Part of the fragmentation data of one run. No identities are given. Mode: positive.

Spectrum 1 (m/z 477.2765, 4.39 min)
{475.264, 100}
{457.236, 46}
{227.126, 45}
{474.238, 32}
{220.133, 29}
{267.166, 28}
{139.111, 27}
{475.330, 25}
{245.130, 25}
{239.090, 24}

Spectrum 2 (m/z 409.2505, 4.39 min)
{407.241, 100}
{185.126, 88}
{229.111, 75}
{267.130, 69}
{166.099, 66}
{369.188, 64}
{349.156, 62}
{181.110, 61}
{363.250, 56}
{143.100, 54}

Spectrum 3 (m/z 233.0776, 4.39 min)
{233.075, 100}
{97.027, 16}
{207.047, 9}

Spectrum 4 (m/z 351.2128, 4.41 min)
{351.211, 100}
{349.196, 28}
{335.224, 10}
{183.099, 7}
{307.183, 7}
{165.127, 7}
{83.045, 6}
{268.158, 6}
{193.122, 6}
{275.119, 6}

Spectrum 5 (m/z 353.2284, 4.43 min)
{353.229, 100}
{351.213, 61}
{351.179, 15}
{309.194, 10}
{189.108, 10}
{111.042, 8}
{97.097, 7}
{267.164, 7}
{319.219, 7}
{251.140, 7}

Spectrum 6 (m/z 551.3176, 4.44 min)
{551.322, 100}
{549.309, 32}
{549.256, 16}
{185.087, 15}
{336.187, 15}
{95.085, 14}
{411.245, 14}
{177.125, 13}
{493.310, 12}
{533.318, 11}

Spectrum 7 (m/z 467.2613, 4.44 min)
{465.245, 100}
{151.110, 73}
{363.211, 56}
{465.279, 51}
{98.941, 44}
{179.137, 38}
{124.046, 36}
{162.068, 36}
{231.047, 35}
{208.105, 31}

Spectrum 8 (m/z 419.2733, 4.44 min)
{419.276, 100}
{181.051, 31}
{417.221, 27}
{417.257, 18}
{95.088, 16}
{127.079, 15}
{402.281, 15}
{164.090, 15}
{205.087, 14}
{167.071, 14}

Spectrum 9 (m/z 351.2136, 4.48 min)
{351.210, 100}
{349.192, 36}
{175.107, 14}
{253.169, 14}
{208.130, 11}
{109.097, 11}
{305.213, 11}
{289.175, 10}
{127.074, 9}
{349.120, 9}

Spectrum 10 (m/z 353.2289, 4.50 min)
{351.212, 100}
{353.229, 97}
{335.182, 15}
{351.150, 14}
{204.142, 14}
{178.065, 13}
{229.117, 13}
{145.095, 13}
{282.153, 12}
{263.201, 12}

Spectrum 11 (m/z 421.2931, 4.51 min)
{421.292, 100}
{419.275, 29}
{403.231, 16}
{419.210, 8}
{95.052, 7}
{404.283, 7}
{231.138, 7}
{262.111, 7}
{209.109, 6}
{181.040, 6}

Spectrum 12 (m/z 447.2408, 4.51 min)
{447.235, 100}
{429.250, 85}
{245.136, 85}
{259.150, 74}
{227.124, 57}
{241.138, 43}
{445.211, 36}
{411.225, 35}
{193.118, 34}
{275.165, 33}

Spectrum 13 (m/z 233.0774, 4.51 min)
{233.080, 100}
{171.100, 24}
{225.010, 19}
{193.128, 8}
{174.095, 6}

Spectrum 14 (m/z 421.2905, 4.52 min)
{421.290, 100}
{419.272, 22}
{419.238, 15}
{403.283, 13}
{419.203, 11}
{107.084, 7}
{401.268, 7}
{402.282, 7}
{251.127, 6}
{403.308, 6}

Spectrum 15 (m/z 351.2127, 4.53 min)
{351.211, 100}
{349.191, 33}
{333.210, 21}
{315.181, 14}
{249.166, 13}
{184.070, 10}
{289.101, 9}
{160.119, 9}
{272.172, 9}
{266.099, 9}

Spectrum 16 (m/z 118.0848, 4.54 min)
{118.087, 100}
{118.034, 18}
{117.957, 14}

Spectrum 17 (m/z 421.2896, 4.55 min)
{421.292, 100}
{419.270, 19}
{419.238, 9}
{419.190, 7}
{125.099, 7}
{404.283, 7}
{385.248, 6}
{249.148, 5}
{403.282, 5}
{337.093, 4}

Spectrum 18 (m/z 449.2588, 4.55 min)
{449.265, 100}
{447.243, 16}
{139.111, 14}
{387.251, 11}
{433.264, 9}
{262.115, 9}
{241.150, 9}
{347.168, 8}
{101.056, 8}
{161.126, 8}

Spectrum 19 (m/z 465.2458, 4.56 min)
{465.243, 100}
{463.264, 28}
{249.103, 12}
{463.229, 12}
{324.142, 11}
{293.204, 10}
{462.289, 9}
{457.153, 9}
{184.079, 8}
{251.171, 8}

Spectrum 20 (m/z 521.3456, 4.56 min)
{521.344, 100}
{519.326, 50}
{519.288, 40}
{251.158, 12}
{135.086, 9}
{301.173, 9}
{475.108, 9}
{505.282, 8}
{197.141, 8}
{155.110, 8}

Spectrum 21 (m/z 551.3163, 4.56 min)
{551.320, 100}
{549.300, 96}
{549.375, 20}
{549.264, 18}
{95.084, 17}
{337.184, 17}
{335.178, 16}
{333.162, 15}
{548.312, 15}
{107.082, 14}

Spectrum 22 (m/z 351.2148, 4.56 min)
{349.201, 100}
{294.080, 56}
{247.047, 49}
{311.291, 47}
{283.195, 45}
{211.105, 41}
{97.101, 38}
{138.103, 35}
{265.180, 35}
{135.080, 33}

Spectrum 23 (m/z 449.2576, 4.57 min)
{449.257, 100}
{447.248, 17}
{189.114, 9}
{333.169, 8}
{121.037, 8}
{95.049, 8}
{429.241, 7}
{263.146, 7}
{173.073, 6}
{207.096, 6}

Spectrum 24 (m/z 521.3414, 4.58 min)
{521.344, 100}
{519.329, 42}
{519.292, 38}
{123.040, 16}
{518.304, 14}
{323.181, 10}
{311.122, 10}
{349.200, 9}
{277.142, 9}
{423.264, 8}

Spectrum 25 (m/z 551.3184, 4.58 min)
{551.313, 100}
{549.300, 68}
{549.378, 34}
{290.207, 31}
{277.174, 19}
{379.200, 17}
{265.139, 16}
{185.135, 16}
{251.118, 16}
{283.154, 16}

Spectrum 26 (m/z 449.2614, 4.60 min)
{449.264, 100}
{149.058, 20}
{193.084, 17}
{447.273, 16}
{255.172, 13}
{203.135, 13}
{96.088, 11}
{194.055, 10}
{121.100, 10}
{181.078, 10}

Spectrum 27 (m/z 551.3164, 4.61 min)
{551.317, 100}
{433.227, 42}
{167.075, 39}
{89.061, 38}
{335.180, 38}
{277.181, 36}
{548.304, 30}
{339.154, 30}
{221.159, 29}
{282.088, 29}

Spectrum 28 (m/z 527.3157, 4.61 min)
{101.057, 100}
{167.105, 69}
{235.145, 67}
{249.165, 64}
{183.106, 59}
{509.284, 59}
{133.090, 58}
{192.111, 57}
{304.135, 56}
{223.130, 51}

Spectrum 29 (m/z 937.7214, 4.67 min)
{240.231, 100}
{343.294, 46}
{685.582, 46}
{686.584, 20}
{241.234, 17}
{344.297, 10}
{687.586, 5}

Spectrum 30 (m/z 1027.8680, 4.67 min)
{240.230, 100}
{343.296, 57}
{685.583, 33}
{686.586, 20}
{241.235, 13}
{344.298, 9}

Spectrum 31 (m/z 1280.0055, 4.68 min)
{240.231, 100}
{343.293, 56}
{685.585, 37}
{686.585, 16}
{344.296, 16}
{241.235, 13}

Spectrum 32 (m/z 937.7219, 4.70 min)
{240.230, 100}
{343.294, 70}
{685.576, 49}
{344.295, 17}
{241.232, 14}
{686.586, 10}
{643.304, 10}
{349.105, 9}
{687.594, 6}
{331.092, 5}

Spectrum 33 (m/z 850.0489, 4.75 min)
{808.003, 100}
{850.049, 23}
{809.006, 15}
{675.977, 15}
{563.971, 10}
{319.933, 8}
{656.984, 6}
{248.914, 5}
{584.975, 5}

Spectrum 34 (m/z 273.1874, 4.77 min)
{273.184, 100}
{143.107, 20}
{137.134, 15}
{271.155, 15}
{237.149, 13}
{139.102, 11}
{147.109, 4}

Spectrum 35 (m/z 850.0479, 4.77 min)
{807.999, 100}
{850.043, 40}
{675.981, 22}
{808.996, 12}
{227.925, 8}
{245.934, 7}
{167.071, 6}
{451.958, 6}
{655.986, 5}
{431.947, 5}

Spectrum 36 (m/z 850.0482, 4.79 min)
{808.005, 100}
{850.052, 47}
{809.007, 24}
{675.987, 17}
{359.946, 10}
{431.945, 10}
{655.963, 9}
{543.952, 9}
{319.928, 8}
{248.918, 7}

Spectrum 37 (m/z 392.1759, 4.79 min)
{385.137, 100}
{375.257, 71}
{349.117, 70}
{177.087, 69}
{123.115, 62}
{390.234, 57}
{121.103, 54}
{237.104, 53}
{183.137, 52}
{187.114, 51}

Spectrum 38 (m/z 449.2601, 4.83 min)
{449.263, 100}
{431.248, 40}
{430.265, 30}
{123.080, 24}
{429.321, 23}
{432.255, 21}
{415.250, 20}
{163.152, 19}
{429.253, 18}
{415.310, 18}

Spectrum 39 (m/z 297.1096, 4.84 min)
{297.110, 100}
{277.216, 38}
{279.227, 37}
{177.163, 24}
{93.070, 21}
{201.166, 18}
{158.125, 18}
{261.180, 17}
{173.126, 17}
{188.161, 17}

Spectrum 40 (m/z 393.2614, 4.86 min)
{125.095, 100}
{183.105, 69}
{149.023, 63}
{109.063, 63}
{377.272, 62}
{167.037, 58}
{391.237, 55}
{99.046, 44}
{327.106, 40}
{109.103, 35}

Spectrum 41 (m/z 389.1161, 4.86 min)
{384.116, 100}
{211.926, 82}
{366.099, 60}
{261.041, 45}
{327.109, 43}
{163.106, 36}
{231.943, 36}
{197.105, 36}
{193.122, 33}
{153.039, 32}

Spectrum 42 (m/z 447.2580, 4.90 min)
{245.138, 100}
{259.153, 93}
{429.251, 61}
{227.124, 54}
{246.144, 28}
{260.159, 23}
{430.253, 21}
{189.111, 17}
{203.125, 16}
{207.150, 16}

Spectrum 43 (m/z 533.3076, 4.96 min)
{531.299, 100}
{104.106, 83}
{177.122, 83}
{531.365, 62}
{131.087, 48}
{164.113, 46}
{415.218, 46}
{136.080, 45}
{315.154, 45}
{476.308, 45}

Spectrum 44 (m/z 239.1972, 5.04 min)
{239.198, 100}
{163.073, 46}
{105.029, 16}
{175.103, 14}
{183.097, 14}
{223.172, 13}
{221.226, 11}
{177.125, 11}
{207.139, 11}
{164.082, 10}

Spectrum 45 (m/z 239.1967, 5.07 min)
{239.199, 100}
{105.030, 17}
{163.074, 16}
{175.147, 8}
{195.171, 8}
{99.043, 8}
{116.993, 7}
{177.120, 6}

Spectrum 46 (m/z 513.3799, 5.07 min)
{217.217, 100}
{155.176, 65}
{511.323, 43}
{193.123, 42}
{255.217, 37}
{141.091, 35}
{239.111, 35}
{201.168, 34}
{147.093, 33}
{209.155, 32}

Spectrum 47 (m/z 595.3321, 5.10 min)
{321.144, 100}
{239.194, 81}
{239.126, 38}
{322.142, 38}
{592.354, 36}
{175.112, 34}
{201.124, 31}
{521.284, 30}
{317.248, 30}
{195.103, 29}

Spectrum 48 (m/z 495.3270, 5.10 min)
{143.108, 100}
{105.070, 75}
{459.299, 56}
{193.118, 53}
{93.071, 52}
{435.263, 52}
{439.276, 50}
{495.328, 49}
{124.119, 47}
{396.277, 47}

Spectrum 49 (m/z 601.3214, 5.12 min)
{583.315, 100}
{227.125, 91}
{413.213, 91}
{249.147, 42}
{397.235, 37}
{584.309, 37}
{321.156, 34}
{305.209, 34}
{415.241, 30}
{193.087, 25}

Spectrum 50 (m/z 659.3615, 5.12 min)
{385.164, 100}
{335.216, 73}
{227.128, 56}
{413.209, 45}
{405.272, 34}
{228.133, 33}
{187.030, 33}
{397.219, 32}
{251.162, 32}
{314.195, 31}

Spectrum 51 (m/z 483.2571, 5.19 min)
{483.260, 100}
{277.181, 56}
{239.126, 38}
{185.116, 37}
{99.042, 36}
{195.099, 32}
{231.130, 31}
{445.312, 31}
{267.118, 30}
{295.192, 30}

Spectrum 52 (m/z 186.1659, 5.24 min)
{128.108, 100}
{142.121, 84}
{182.157, 35}
{186.164, 26}
{156.137, 21}
{129.109, 17}
{114.094, 16}
{85.098, 16}
{171.157, 14}
{91.055, 12}

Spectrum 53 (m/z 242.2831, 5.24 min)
{195.140, 100}
{223.170, 89}
{97.063, 16}

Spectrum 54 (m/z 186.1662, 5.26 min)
{186.166, 100}
{128.105, 77}
{142.119, 68}
{170.156, 33}
{182.148, 33}
{184.169, 32}
{156.137, 30}
{169.145, 23}
{161.123, 18}
{153.051, 16}

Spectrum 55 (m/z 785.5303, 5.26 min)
{268.262, 100}
{371.326, 68}
{269.267, 23}
{372.331, 15}
{270.269, 5}

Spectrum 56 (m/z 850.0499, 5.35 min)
{808.000, 100}
{850.049, 32}
{809.002, 14}
{675.973, 7}
{676.981, 6}
{452.928, 6}
{250.912, 5}
{319.929, 5}
{583.968, 5}
{451.953, 4}

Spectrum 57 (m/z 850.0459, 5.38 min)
{807.998, 100}
{850.050, 39}
{809.004, 14}
{675.974, 13}
{299.926, 9}
{359.952, 6}
{245.939, 6}
{299.169, 5}
{451.964, 4}
{808.943, 4}

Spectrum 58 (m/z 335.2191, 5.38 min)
{335.217, 100}
{315.207, 7}
{151.072, 6}
{241.192, 6}
{180.105, 6}
{96.083, 5}
{191.098, 5}
{333.201, 5}
{175.075, 5}
{252.127, 5}

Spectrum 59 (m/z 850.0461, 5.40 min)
{808.004, 100}
{850.049, 52}
{675.980, 22}
{808.994, 13}
{431.934, 8}
{299.925, 7}
{523.950, 7}
{236.958, 6}
{543.978, 6}
{359.947, 5}

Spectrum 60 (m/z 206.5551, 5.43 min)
{105.033, 100}
{179.000, 69}
{197.009, 33}
{189.128, 26}
{150.978, 19}
{165.111, 19}
{161.996, 18}
{109.059, 12}
{192.088, 11}
{195.012, 11}

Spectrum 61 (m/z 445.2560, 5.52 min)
{305.268, 100}
{133.085, 24}
{195.123, 21}
{445.253, 17}
{443.272, 16}
{283.242, 15}
{228.129, 13}
{306.268, 12}
{123.119, 12}
{97.061, 11}

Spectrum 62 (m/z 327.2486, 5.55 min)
{327.250, 100}
{163.073, 16}
{291.197, 15}
{211.130, 14}
{174.989, 10}
{285.267, 9}
{266.296, 9}
{277.176, 8}
{291.233, 8}
{210.104, 7}

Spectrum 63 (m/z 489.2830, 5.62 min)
{349.296, 100}
{350.296, 20}
{410.344, 16}
{393.317, 13}
{243.232, 6}
{195.123, 5}
{107.071, 5}
{177.108, 5}

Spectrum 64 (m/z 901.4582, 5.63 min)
{371.276, 100}
{473.215, 27}
{821.504, 23}
{372.279, 22}
{822.505, 11}
{451.232, 6}

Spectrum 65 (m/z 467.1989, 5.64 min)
{467.198, 100}
{387.247, 59}
{385.297, 20}
{221.137, 14}
{317.200, 13}
{465.276, 13}
{255.159, 11}
{361.211, 10}
{375.198, 10}
{107.088, 9}

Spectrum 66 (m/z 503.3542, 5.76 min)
{503.353, 100}
{89.059, 6}
{501.313, 4}
{501.282, 4}
{441.310, 4}
{157.098, 4}
{487.333, 4}
{363.285, 3}
{162.098, 3}
{160.990, 3}

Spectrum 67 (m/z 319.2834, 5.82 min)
{151.094, 100}
{89.058, 68}
{319.280, 65}
{152.099, 28}
{133.085, 23}
{287.203, 19}
{235.206, 16}
{169.181, 13}
{303.247, 11}
{107.069, 10}

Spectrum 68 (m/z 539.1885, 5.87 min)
{539.189, 100}
{93.072, 21}
{187.151, 16}
{245.133, 15}
{417.329, 14}
{133.100, 14}
{173.093, 11}
{536.379, 11}
{460.325, 10}
{227.124, 10}

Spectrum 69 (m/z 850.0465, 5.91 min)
{807.997, 100}
{850.043, 41}
{809.007, 19}
{675.975, 11}
{544.334, 11}
{543.959, 10}
{385.284, 6}
{635.964, 6}
{809.986, 6}
{563.965, 4}

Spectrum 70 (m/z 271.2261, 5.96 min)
{271.222, 100}
{235.204, 16}
{253.220, 15}
{149.130, 9}
{81.071, 8}
{161.132, 7}
{93.067, 7}
{165.124, 7}
{115.073, 6}
{125.129, 6}

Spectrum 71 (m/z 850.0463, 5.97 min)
{808.001, 100}
{850.055, 28}
{809.015, 15}
{675.984, 7}
{583.966, 6}
{676.969, 6}
{451.954, 5}
{359.936, 4}
{245.936, 4}

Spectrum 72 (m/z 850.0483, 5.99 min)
{808.005, 100}
{850.050, 44}
{809.017, 17}
{675.988, 8}
{543.952, 6}
{847.557, 6}
{449.956, 5}
{431.942, 5}
{810.004, 5}
{678.009, 5}

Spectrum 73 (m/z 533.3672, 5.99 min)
{531.257, 100}
{533.370, 75}
{531.372, 40}
{359.233, 27}
{451.358, 27}
{365.137, 20}
{265.186, 20}
{408.326, 20}
{135.084, 19}
{151.105, 19}

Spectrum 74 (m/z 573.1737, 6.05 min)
{573.170, 100}
{184.069, 3}
{451.132, 3}
{381.089, 3}
{233.083, 2}
{571.391, 2}
{553.311, 2}
{315.233, 1}
{195.083, 1}
{265.141, 1}

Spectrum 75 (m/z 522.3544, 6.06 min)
{184.071, 100}
{522.359, 76}
{99.043, 47}
{141.096, 44}
{507.358, 44}
{95.085, 37}
{133.090, 34}
{359.195, 32}
{95.047, 30}
{291.223, 30}

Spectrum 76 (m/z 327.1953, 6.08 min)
{123.121, 100}
{95.082, 87}
{264.025, 81}
{137.139, 79}
{327.193, 79}
{185.097, 73}
{249.119, 71}
{225.144, 67}
{111.041, 66}
{295.219, 64}

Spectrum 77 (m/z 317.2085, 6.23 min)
{317.206, 100}
{149.061, 11}
{123.121, 3}
{259.166, 3}
{107.069, 3}
{261.069, 2}
{205.079, 2}
{253.188, 2}
{241.114, 2}
{300.199, 2}

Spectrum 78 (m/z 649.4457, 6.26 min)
{649.445, 100}
{399.151, 8}
{249.139, 6}
{353.174, 6}
{232.122, 6}
{389.287, 6}
{317.210, 5}
{161.130, 5}
{95.048, 5}
{293.214, 5}

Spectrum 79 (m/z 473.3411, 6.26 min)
{473.344, 100}
{333.299, 19}
{236.148, 17}
{227.201, 12}
{471.324, 11}
{203.175, 9}
{133.085, 9}
{151.117, 7}
{165.130, 7}
{95.048, 6}

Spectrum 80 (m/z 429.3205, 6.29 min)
{429.316, 100}
{227.206, 23}
{383.176, 20}
{151.116, 16}
{109.066, 12}
{125.099, 11}
{147.114, 11}
{167.112, 11}
{161.128, 10}
{249.045, 10}

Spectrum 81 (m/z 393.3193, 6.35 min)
{393.324, 100}
{227.203, 60}
{239.149, 59}
{391.294, 28}
{125.131, 21}
{137.098, 20}
{179.178, 19}
{243.231, 18}
{300.079, 18}
{85.099, 18}

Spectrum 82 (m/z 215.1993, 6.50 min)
{215.198, 100}
{101.058, 53}
{95.083, 36}
{85.066, 26}
{111.081, 25}
{97.099, 20}
{123.118, 20}
{177.158, 18}
{102.061, 17}
{117.084, 17}

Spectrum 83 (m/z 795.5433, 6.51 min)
{795.543, 100}
{793.522, 3}
{230.172, 3}
{267.163, 2}
{209.116, 2}
{792.593, 2}
{134.090, 2}
{306.189, 2}
{199.111, 2}
{231.173, 2}

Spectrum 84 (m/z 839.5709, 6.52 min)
{839.569, 100}
{545.270, 11}
{193.126, 4}
{836.034, 3}
{238.076, 2}
{201.109, 2}
{307.192, 2}
{837.460, 2}
{274.183, 2}
{546.271, 2}

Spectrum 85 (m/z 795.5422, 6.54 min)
{795.544, 100}
{793.616, 2}
{331.185, 1}
{455.251, 1}
{277.217, 1}
{793.485, 1}
{183.110, 1}
{427.214, 1}
{275.138, 1}
{300.244, 1}

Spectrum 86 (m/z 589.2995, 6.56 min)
{589.297, 100}
{509.399, 8}
{510.397, 6}
{587.394, 5}
{469.346, 4}
{509.350, 3}
{485.337, 2}
{378.264, 2}
{470.360, 2}
{133.088, 2}

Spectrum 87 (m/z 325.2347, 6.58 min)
{325.232, 100}
{293.208, 22}
{294.236, 15}
{91.058, 12}
{139.108, 12}
{193.138, 10}
{98.986, 10}
{217.147, 9}
{111.107, 9}
{177.151, 9}

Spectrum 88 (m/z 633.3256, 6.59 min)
{633.324, 100}
{553.427, 23}
{167.101, 16}
{189.112, 15}
{554.428, 13}
{230.142, 12}
{147.077, 12}
{337.216, 12}
{365.229, 11}
{612.409, 11}

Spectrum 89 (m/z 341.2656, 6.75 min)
{341.263, 100}
{240.231, 31}
{163.071, 27}
{339.256, 25}
{280.265, 15}
{117.052, 11}
{219.053, 11}
{293.206, 11}
{231.205, 10}
{243.206, 10}

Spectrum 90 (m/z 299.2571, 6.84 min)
{268.263, 100}
{299.253, 65}
{90.091, 22}
{98.104, 19}
{93.069, 18}
{97.097, 17}
{147.114, 17}
{172.140, 15}
{297.249, 14}
{281.256, 14}

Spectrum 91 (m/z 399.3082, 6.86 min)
{399.307, 100}
{107.071, 12}
{397.211, 10}
{296.299, 9}
{133.088, 4}
{209.184, 4}
{333.183, 3}
{397.264, 3}
{237.176, 3}
{293.207, 3}

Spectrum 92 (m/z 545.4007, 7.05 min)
{545.400, 100}
{487.297, 19}
{375.174, 13}
{431.229, 8}
{488.298, 7}
{543.406, 5}
{319.114, 4}
{122.105, 4}
{263.050, 3}
{215.182, 3}

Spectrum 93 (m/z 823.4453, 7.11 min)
{823.447, 100}
{703.496, 9}
{743.549, 4}
{722.518, 4}
{704.504, 3}
{723.510, 1}
{721.511, 1}
{184.076, 1}
{719.481, 1}
{744.551, 1}

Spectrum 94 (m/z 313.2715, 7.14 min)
{313.269, 100}
{149.059, 7}
{257.242, 4}
{83.087, 4}
{239.230, 4}
{143.066, 4}
{268.090, 3}
{175.147, 3}
{93.066, 3}
{97.100, 3}

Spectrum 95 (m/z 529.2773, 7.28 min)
{529.276, 100}
{527.335, 10}
{485.251, 9}
{486.254, 8}
{449.376, 6}
{313.220, 5}
{511.373, 5}
{249.182, 4}
{409.330, 4}
{383.312, 4}

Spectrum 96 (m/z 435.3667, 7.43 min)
{239.155, 100}
{133.089, 63}
{285.285, 57}
{145.103, 39}
{177.113, 39}
{329.303, 34}
{123.114, 34}
{286.277, 34}
{97.102, 32}
{89.058, 32}

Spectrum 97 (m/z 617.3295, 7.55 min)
{617.329, 100}
{497.378, 6}
{537.434, 6}
{538.435, 2}
{537.366, 1}
{615.419, 1}
{498.387, 1}
{239.089, 1}
{513.374, 1}
{133.086, 1}

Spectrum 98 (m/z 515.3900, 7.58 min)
{515.391, 100}
{513.344, 32}
{275.108, 8}
{257.243, 6}
{109.100, 3}
{456.320, 3}
{138.139, 3}
{371.242, 2}
{187.112, 2}
{125.130, 2}

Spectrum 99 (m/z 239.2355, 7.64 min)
{95.085, 100}
{109.101, 72}
{85.100, 50}
{83.085, 32}
{97.101, 32}
{81.067, 26}
{111.117, 22}
{137.132, 21}
{99.115, 14}
{123.115, 14}

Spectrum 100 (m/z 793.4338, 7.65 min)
{793.433, 100}
{673.486, 9}
{674.490, 5}
{713.537, 3}
{692.495, 2}
{790.537, 2}
{791.530, 2}
{714.546, 1}
{691.496, 1}
{693.501, 1}

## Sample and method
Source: Homo sapiens
Mass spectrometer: maXis
Preparation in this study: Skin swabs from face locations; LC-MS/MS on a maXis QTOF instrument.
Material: facial skin swab
Time: day 1, 0 hours after first use
Treatment: Colgate facial cleanser
Data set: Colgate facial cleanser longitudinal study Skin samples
